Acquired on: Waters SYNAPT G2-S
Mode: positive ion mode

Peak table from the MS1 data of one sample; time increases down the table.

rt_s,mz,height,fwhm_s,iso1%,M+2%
757,182.816,1.1e3,11,-,-
757,115.635,1.1e3,9,-,-
757,115.877,9.6e2,14,-,-
757,182.033,8.9e2,14,56,-
757,182.512,8.8e2,10,-,-
757,115.377,8.7e2,14,-,-
757,182.885,8.7e2,12,-,-
757,114.145,8.5e2,9,-,-
757,182.909,8.5e2,12,-,-
757,182.480,7.7e2,8,-,-
757,115.924,7.5e2,10,-,-
757,114.158,7.3e2,7,-,-
757,186.353,7.0e2,7,-,-
757,115.470,6.0e2,12,-,-
757,116.777,5.4e2,8,-,-
757,118.257,5.3e2,11,-,-
757,283.708,5.3e2,12,-,-
758,115.872,1.7e3,6,-,-
758,115.612,1.6e3,7,-,-
758,115.770,1.5e3,8,-,-
758,115.712,1.5e3,7,-,-
758,115.684,1.4e3,12,-,-
758,182.669,1.4e3,13,-,-
758,182.758,1.3e3,11,-,-
758,182.601,1.1e3,12,-,-
758,115.894,1.1e3,8,-,-
758,114.063,1.1e3,8,-,-
758,182.556,1.0e3,8,-,-
758,182.065,8.9e2,18,-,-
758,116.693,8.6e2,7,-,-
758,182.774,8.6e2,12,-,-
758,114.165,8.4e2,7,-,-
758,182.938,8.4e2,13,-,-
758,182.522,8.2e2,10,-,-
758,115.544,8.1e2,13,-,-
758,115.466,8.0e2,8,-,-
758,114.178,8.0e2,19,-,-
758,115.588,7.4e2,18,-,-
758,180.451,7.0e2,17,-,-
758,115.199,6.9e2,13,-,-
758,115.556,6.7e2,7,-,-
758,118.281,4.6e2,11,-,-
758,283.759,4.6e2,7,-,-
760,115.674,2.2e3,8,-,-
760,182.580,2.1e3,6,-,-
760,115.716,1.7e3,13,-,-
760,115.934,1.6e3,9,-,-
760,182.678,1.5e3,10,-,-
760,115.774,1.4e3,12,-,-
760,114.093,1.4e3,8,-,-
760,182.855,1.4e3,13,-,-
760,115.680,1.4e3,19,-,-
760,115.703,1.3e3,12,-,-
760,182.728,1.3e3,16,-,-
760,115.620,1.3e3,11,-,-
760,115.785,1.3e3,13,-,-
760,115.795,1.2e3,14,-,-
760,180.501,1.2e3,9,-,-
760,182.712,1.1e3,10,-,-
760,115.848,1.1e3,15,-,-
760,180.461,1.1e3,13,-,-
760,114.042,9.7e2,13,-,-
760,113.940,9.4e2,10,-,-
760,114.013,7.7e2,28,-,-
760,113.971,7.6e2,10,-,-
760,283.694,7.6e2,10,-,-
760,182.498,7.3e2,15,-,-
760,113.996,6.9e2,31,-,-
760,180.486,6.9e2,15,-,-
760,120.612,6.7e2,9,-,-
760,113.964,6.5e2,17,-,-
760,180.338,6.1e2,8,-,-
760,115.967,5.8e2,18,-,-
760,180.318,5.4e2,13,-,-
760,116.675,5.3e2,12,-,-
760,118.459,5.0e2,11,-,-
761,114.137,1.2e3,9,-,-
761,115.745,1.1e3,6,-,-
761,114.048,8.6e2,12,-,-
761,182.803,8.6e2,6,-,-
761,113.987,7.4e2,15,-,-
761,114.019,6.9e2,20,-,-
761,182.571,6.5e2,9,-,-
761,186.247,5.6e2,12,-,-
761,180.406,4.9e2,10,-,-
761,116.626,4.5e2,19,-,-
762,180.537,1.2e3,5,-,-
762,115.638,1.0e3,9,-,-
762,182.548,9.6e2,18,-,-
762,180.528,8.6e2,9,-,-
762,180.470,7.7e2,11,-,-
762,180.434,7.4e2,18,-,-
762,115.267,7.2e2,10,-,-
762,180.446,6.7e2,11,-,-
762,182.743,6.5e2,36,-,-
762,114.229,5.3e2,11,-,-
762,834.239,5.1e2,11,-,-
762,118.221,5.1e2,10,-,-
763,114.097,1.4e3,10,-,-
763,114.088,1.4e3,9,-,-
763,114.067,1.3e3,16,-,-
763,114.032,1.1e3,10,-,-
763,182.716,1.1e3,11,-,-
763,114.224,8.8e2,9,-,-
763,114.108,8.6e2,17,-,-
763,180.495,8.1e2,10,-,-
763,182.827,7.8e2,7,-,-
763,180.507,7.0e2,10,-,-
763,180.381,6.9e2,6,-,-
763,116.589,6.6e2,10,-,-
763,114.183,6.5e2,14,-,-
763,183.867,4.8e2,7,-,-
764,180.467,1.1e3,15,-,-
764,114.081,1.0e3,22,-,-
764,114.102,7.5e2,27,-,-
764,180.413,6.9e2,10,-,-
764,180.557,6.8e2,15,-,-
764,114.194,5.7e2,9,-,-
765,114.038,1.6e3,9,-,-
765,180.421,9.5e2,17,-,-
765,114.001,9.0e2,9,-,-
765,180.360,8.0e2,16,-,-
766,180.592,1.0e3,6,-,-
766,114.133,9.8e2,12,-,-
766,182.794,9.4e2,5,-,-
766,114.116,8.6e2,28,-,-
766,114.141,8.0e2,12,-,-
766,182.762,7.9e2,5,-,-
766,182.079,7.1e2,12,-,-
766,115.184,5.5e2,8,-,-
766,116.336,5.1e2,12,-,-
766,114.208,4.9e2,13,-,-
767,115.842,8.6e2,8,-,-
767,180.377,7.3e2,10,-,-
767,114.154,6.3e2,6,-,-
767,182.483,6.1e2,5,-,-
767,116.685,5.2e2,9,-,-
767,761.217,4.9e2,9,-,-
768,114.124,1.0e3,16,-,-
768,180.490,8.4e2,6,-,-
768,115.296,6.5e2,12,-,-
768,180.442,6.2e2,27,-,-
768,113.980,6.0e2,14,-,-
768,180.283,5.7e2,7,-,-
768,180.544,4.9e2,14,-,-
768,155.070,4.8e2,22,-,-
769,115.290,9.6e2,5,-,-
769,115.652,7.2e2,16,-,-
769,114.084,6.4e2,9,-,-
769,113.957,5.4e2,14,-,-
770,114.058,7.9e2,24,-,-
770,120.594,6.6e2,6,-,-
770,115.579,6.6e2,13,-,-
770,115.951,4.5e2,11,-,-
770,182.053,4.4e2,6,-,-
771,114.052,8.1e2,29,-,-
771,180.400,7.1e2,19,-,-
771,114.128,5.9e2,17,-,-
771,182.731,5.8e2,20,-,-
771,180.342,4.4e2,18,-,-
772,115.800,8.6e2,10,-,-
772,114.157,6.4e2,18,-,-
772,182.534,5.8e2,23,-,-
772,115.876,5.8e2,8,-,-
772,182.257,4.9e2,8,-,-
772,115.788,4.6e2,5,-,-
773,182.793,9.4e2,5,-,-
773,120.509,5.2e2,13,-,-
774,120.669,7.3e2,4,-,-
774,113.988,6.3e2,13,-,-
776,180.387,1.0e3,11,-,-
776,115.924,9.7e2,9,-,-
776,180.501,8.5e2,11,-,-
776,180.415,6.6e2,13,-,-
776,114.169,6.3e2,23,-,-
776,120.536,5.9e2,5,-,-
776,182.545,5.7e2,11,-,-
776,115.224,5.5e2,11,-,-
776,182.751,4.9e2,12,-,-
777,115.683,1.3e3,7,-,-
777,115.835,8.7e2,16,-,-
777,115.324,4.6e2,8,-,-
777,114.165,4.6e2,7,-,-
778,115.350,1.0e3,11,-,-
778,114.197,6.0e2,9,-,-
778,114.031,5.9e2,7,-,-
778,182.799,5.5e2,7,-,-
778,115.622,5.3e2,26,-,-
778,114.145,4.7e2,16,-,-
779,115.283,4.9e2,4,-,-
780,180.585,5.7e2,6,-,-
780,115.670,5.6e2,7,-,-
780,182.651,4.7e2,5,-,-
781,115.770,9.0e2,12,-,-
781,115.778,8.2e2,8,-,-
781,182.701,8.1e2,7,-,-
782,114.039,7.9e2,10,-,-
782,115.427,6.5e2,42,-,-
782,115.744,6.3e2,7,-,-
782,284.331,6.1e2,45,-,-
